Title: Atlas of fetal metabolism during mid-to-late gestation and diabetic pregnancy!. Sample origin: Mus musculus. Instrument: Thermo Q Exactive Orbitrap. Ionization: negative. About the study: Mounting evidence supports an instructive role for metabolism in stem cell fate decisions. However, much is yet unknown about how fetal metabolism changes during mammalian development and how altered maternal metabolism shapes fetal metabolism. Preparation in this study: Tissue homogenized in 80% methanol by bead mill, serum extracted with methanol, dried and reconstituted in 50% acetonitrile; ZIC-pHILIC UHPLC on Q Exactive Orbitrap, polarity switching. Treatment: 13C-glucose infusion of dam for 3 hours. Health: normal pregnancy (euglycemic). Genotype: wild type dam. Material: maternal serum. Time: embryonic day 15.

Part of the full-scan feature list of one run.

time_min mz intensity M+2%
4.78 156.0115 1.8e5 -
4.78 92.0438 7.0e4 -
4.78 233.0200 5.4e4 -
4.78 283.1321 4.2e4 -
4.78 444.1969 4.1e4 -
4.78 153.0289 3.8e4 -
4.78 232.0250 2.6e4 -
4.78 169.0603 2.1e4 -
4.83 89.0313 3.5e5 -
4.83 267.0724 1.4e5 -
4.83 182.8976 1.2e5 -
4.83 342.1212 7.7e4 -
4.83 188.0348 5.6e4 -
4.83 322.0074 4.2e4 -
4.83 189.0865 3.5e4 -
4.83 218.0445 3.3e4 -
4.83 148.0607 3.2e4 -
4.83 244.0306 2.6e4 -
4.83 124.0388 1.7e4 -
4.83 255.2510 1.7e4 -
4.88 126.0180 1.9e5 -
4.88 190.0810 1.2e5 -
4.88 266.0620 6.8e4 -
4.88 74.0232 5.4e4 -
4.88 209.0400 4.7e4 -
4.88 130.1264 4.7e4 -
4.88 182.9481 3.7e4 -
4.88 191.0844 3.6e4 -
4.88 92.0571 3.5e4 -
4.88 100.0388 3.5e4 -
4.88 231.0220 3.2e4 -
4.88 127.0496 3.1e4 -
4.88 269.0404 3.0e4 -
4.88 374.1139 3.0e4 -
4.88 147.9943 3.0e4 -
4.88 82.0282 1.8e4 -
4.88 324.0714 1.8e4 -
4.93 320.1600 3.5e5 -
4.93 235.9523 2.4e5 -
4.93 288.0589 1.2e5 -
